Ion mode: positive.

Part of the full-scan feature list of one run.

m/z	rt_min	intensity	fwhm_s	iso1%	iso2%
186.975	0.38	2.4e2	18	-	-
186.978	0.60	2.3e2	5	14	14
186.975	0.64	2.2e2	4	-	-
224.991	0.71	4.2e2	4	-	-
382.928	0.71	3.8e2	4	-	-
109.999	0.72	1.1e3	3	-	-
182.960	0.72	1.1e3	4	-	-
223.987	0.72	9.8e2	4	-	-
184.961	0.72	5.0e2	4	21	-
200.972	0.72	4.8e2	4	-	-
183.963	0.72	4.7e2	3	-	-
640.886	0.72	4.5e2	3	60	67
225.987	0.72	4.4e2	4	22	11
638.886	0.72	3.7e2	3	-	-
110.319	0.72	3.7e2	4	-	-
639.891	0.72	3.3e2	3	-	-
268.949	0.72	2.6e2	4	-	-
383.931	0.72	2.6e2	3	-	-
398.907	0.72	2.4e2	4	-	-
312.921	0.72	2.4e2	4	30	-
112.006	0.73	6.2e2	5	-	-
198.940	0.73	5.8e2	5	22	-
111.011	0.73	5.6e2	5	-	-
128.021	0.73	3.6e2	5	-	-
151.038	0.73	3.0e2	4	-	-
125.989	0.73	2.7e2	5	-	-
131.128	0.74	7.6e2	5	-	-
384.929	0.74	3.1e2	4	-	-
320.866	0.76	1.6e3	2	-	-
322.867	0.76	6.9e2	2	-	-
488.792	0.77	4.4e2	2	-	-
290.847	0.79	1.9e3	3	-	-
206.885	0.79	1.2e3	3	-	-
122.924	0.79	1.1e3	3	-	-
380.769	0.79	1.0e3	2	-	-
292.848	0.79	6.9e2	3	-	-
716.622	0.79	5.1e2	2	-	-
548.696	0.79	4.7e2	2	-	-
806.548	0.79	4.6e2	2	-	-
382.768	0.79	4.1e2	2	-	-
